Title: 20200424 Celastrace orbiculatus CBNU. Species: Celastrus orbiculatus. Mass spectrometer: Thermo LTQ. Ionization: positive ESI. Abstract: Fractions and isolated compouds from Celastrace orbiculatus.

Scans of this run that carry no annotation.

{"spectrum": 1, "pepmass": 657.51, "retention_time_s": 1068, "mz": [263.40,331.37,387.32,389.38,405.28,429.42,443.34,449.34,451.40,469.58,479.48,487.39,497.34,515.34,595.52,603.55,621.62,639.54], "intensity": [3,4,6,6,3,6,11,10,6,6,6,6,8,6,9,6,48,100]}

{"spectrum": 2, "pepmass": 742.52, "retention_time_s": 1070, "mz": [449.38,461.45,621.54,639.51,657.52,675.49,689.46], "intensity": [22,11,4,16,100,99,4]}

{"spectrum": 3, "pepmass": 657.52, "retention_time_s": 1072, "mz": [263.22,265.25,331.41,387.29,389.41,425.43,443.49,449.38,451.38,469.50,479.55,485.48,487.51,497.49,515.53,577.65,595.56,603.46,613.55,621.63,639.60], "intensity": [3,7,3,8,4,4,4,9,4,4,5,3,6,10,7,4,5,9,5,39,100]}

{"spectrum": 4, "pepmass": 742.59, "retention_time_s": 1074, "mz": [449.42,461.39,621.62,639.54,657.59,675.49], "intensity": [21,11,5,16,97,100]}

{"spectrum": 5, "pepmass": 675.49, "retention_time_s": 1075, "mz": [265.22,405.27,449.29,461.38,515.20,603.59,621.64,639.58,657.61], "intensity": [3,4,12,10,4,3,10,29,100]}

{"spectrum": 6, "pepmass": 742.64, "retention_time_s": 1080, "mz": [449.39,461.37,531.33,621.60,639.55,657.54,675.47], "intensity": [25,10,3,3,18,100,99]}

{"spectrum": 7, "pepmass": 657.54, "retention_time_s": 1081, "mz": [263.23,265.12,275.20,313.35,319.37,331.35,341.23,387.36,389.45,405.15,425.41,429.46,433.42,443.31,449.44,451.44,469.41,479.43,487.59,497.40,513.33,515.43,585.64,595.72,603.60,613.58,621.61,639.54], "intensity": [5,6,3,4,3,5,3,5,7,4,7,6,6,8,15,7,7,5,4,14,5,5,3,11,9,9,38,100]}

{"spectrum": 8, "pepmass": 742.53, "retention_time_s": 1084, "mz": [449.39,461.41,621.55,639.56,657.51,675.47], "intensity": [24,11,4,19,96,100]}

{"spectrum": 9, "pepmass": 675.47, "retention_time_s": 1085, "mz": [265.21,387.30,405.37,449.35,461.41,515.44,621.57,639.61,657.50], "intensity": [7,3,6,9,12,4,9,25,100]}

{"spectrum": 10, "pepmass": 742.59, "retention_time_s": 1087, "mz": [449.36,461.43,531.31,621.47,639.57,657.52,675.53], "intensity": [21,8,3,4,19,100,93]}

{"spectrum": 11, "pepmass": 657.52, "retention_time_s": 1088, "mz": [263.10,265.14,331.41,387.22,389.40,425.45,429.52,443.53,449.40,451.36,453.48,469.41,479.43,487.34,497.44,515.52,577.58,585.62,595.56,603.59,613.65,621.54,639.52], "intensity": [4,8,4,6,5,4,4,5,13,8,3,6,7,6,13,4,4,3,15,15,6,42,100]}

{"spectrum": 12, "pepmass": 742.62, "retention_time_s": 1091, "mz": [449.36,461.43,621.64,639.50,657.53,675.56,689.47], "intensity": [23,11,4,16,92,100,3]}

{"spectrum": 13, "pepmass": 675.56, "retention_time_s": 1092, "mz": [265.19,405.41,449.39,461.43,515.43,621.57,639.56,657.63], "intensity": [7,3,9,14,6,10,28,100]}

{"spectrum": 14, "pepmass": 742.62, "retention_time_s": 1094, "mz": [449.31,461.48,531.30,639.55,657.51,675.53,689.54], "intensity": [22,9,3,18,97,100,4]}

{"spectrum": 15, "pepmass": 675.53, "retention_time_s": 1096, "mz": [265.22,405.43,449.40,461.46,497.43,515.50,621.58,639.50,657.04,657.65], "intensity": [4,6,11,11,3,4,7,24,8,100]}

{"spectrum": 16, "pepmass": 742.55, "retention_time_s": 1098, "mz": [449.40,461.40,621.55,639.58,657.52,675.49,689.54], "intensity": [19,9,3,16,89,100,3]}

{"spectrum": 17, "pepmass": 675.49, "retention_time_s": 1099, "mz": [265.26,405.35,449.30,461.32,515.43,621.59,639.49,657.52], "intensity": [4,4,8,6,6,10,28,100]}

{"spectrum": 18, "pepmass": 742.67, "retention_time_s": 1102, "mz": [449.42,461.36,639.45,657.53,675.49,689.44], "intensity": [21,9,16,89,100,3]}

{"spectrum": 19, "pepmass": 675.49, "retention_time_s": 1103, "mz": [265.19,405.42,449.36,461.41,515.53,621.59,639.62,657.49], "intensity": [5,4,9,11,9,11,27,100]}

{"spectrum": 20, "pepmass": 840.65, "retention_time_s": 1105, "mz": [523.59,535.57,537.67,549.61,551.62,563.71,565.64,567.69,577.61,579.71], "intensity": [13,4,100,21,82,22,20,4,6,4]}

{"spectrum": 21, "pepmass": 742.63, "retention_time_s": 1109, "mz": [449.34,461.42,621.51,639.50,657.54,675.47], "intensity": [17,7,4,14,79,100]}

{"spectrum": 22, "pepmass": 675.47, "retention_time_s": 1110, "mz": [265.19,405.39,449.38,461.50,515.50,603.59,621.56,639.58,657.59], "intensity": [4,4,12,8,9,3,11,32,100]}

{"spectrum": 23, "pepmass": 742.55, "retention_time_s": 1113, "mz": [449.43,461.40,639.55,657.61,675.55,689.45], "intensity": [16,6,13,81,100,3]}

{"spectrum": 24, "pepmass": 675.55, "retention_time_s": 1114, "mz": [265.23,405.33,449.39,461.50,515.43,603.54,621.62,639.57,657.62], "intensity": [4,5,13,10,7,3,13,29,100]}

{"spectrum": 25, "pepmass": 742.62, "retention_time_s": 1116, "mz": [449.40,461.36,639.46,657.50,675.49,689.47,707.35], "intensity": [15,5,11,70,100,3,3]}

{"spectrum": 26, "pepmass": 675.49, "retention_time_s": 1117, "mz": [265.20,405.32,449.47,461.48,515.43,603.45,621.58,639.56,657.62], "intensity": [4,4,13,6,7,3,14,32,100]}

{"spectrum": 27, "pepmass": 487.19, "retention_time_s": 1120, "mz": [156.99,158.98,173.16,175.06,189.11,199.12,217.10,235.17,339.24,347.19,365.15,469.32], "intensity": [3,18,4,5,4,10,84,3,17,12,100,5]}

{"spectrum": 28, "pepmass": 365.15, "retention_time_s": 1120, "mz": [130.95,159.03,173.13,175.13,189.05,199.08,217.15,347.21], "intensity": [34,8,4,5,4,23,100,41]}

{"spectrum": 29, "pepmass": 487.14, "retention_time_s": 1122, "mz": [157.04,159.05,173.04,175.08,189.15,199.12,217.08,339.23,347.20,365.23,469.28], "intensity": [4,19,4,6,4,11,95,19,11,100,5]}

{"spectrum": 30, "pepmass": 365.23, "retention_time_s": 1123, "mz": [130.96,159.08,161.06,175.10,189.19,199.19,217.05,347.19], "intensity": [26,8,3,5,6,28,100,27]}

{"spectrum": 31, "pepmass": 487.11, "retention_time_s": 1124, "mz": [156.97,159.08,172.98,175.07,189.14,199.14,217.08,235.22,281.11,321.30,339.14,347.25,365.25,469.13], "intensity": [3,22,4,8,3,11,100,6,4,3,26,12,83,5]}

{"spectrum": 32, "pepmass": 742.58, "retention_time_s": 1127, "mz": [449.31,461.45,639.46,657.52,675.56,689.42], "intensity": [14,5,11,67,100,3]}

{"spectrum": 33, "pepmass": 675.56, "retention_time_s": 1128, "mz": [265.10,405.37,449.39,461.36,515.52,603.64,621.62,639.62,657.51], "intensity": [6,6,14,5,7,4,11,25,100]}

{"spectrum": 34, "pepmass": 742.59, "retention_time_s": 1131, "mz": [449.45,639.57,657.50,675.48,689.59,707.36], "intensity": [12,10,65,100,3,4]}

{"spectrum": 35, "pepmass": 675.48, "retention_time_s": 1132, "mz": [265.32,405.23,449.30,461.45,469.45,515.52,603.57,621.58,639.51,657.59], "intensity": [4,6,12,13,3,7,3,11,29,100]}

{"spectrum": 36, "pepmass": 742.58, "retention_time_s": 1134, "mz": [449.37,639.50,657.58,675.50,689.40,707.47], "intensity": [10,9,60,100,4,3]}

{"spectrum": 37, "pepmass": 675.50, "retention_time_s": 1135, "mz": [265.13,405.38,449.43,461.46,497.34,513.46,515.39,603.58,621.51,639.56,657.60], "intensity": [4,6,16,7,3,3,10,4,16,34,100]}

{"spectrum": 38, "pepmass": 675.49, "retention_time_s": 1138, "mz": [265.16,405.39,431.38,449.42,461.36,515.46,621.55,639.59,657.61], "intensity": [6,4,3,15,6,7,13,33,100]}

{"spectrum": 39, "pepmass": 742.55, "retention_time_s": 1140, "mz": [449.40,639.50,657.51,675.51,689.42,707.39], "intensity": [9,10,63,100,4,3]}

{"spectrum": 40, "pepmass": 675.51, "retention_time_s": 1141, "mz": [265.20,405.22,449.44,461.40,515.47,603.50,621.57,639.51,657.54], "intensity": [4,5,11,6,8,4,12,32,100]}
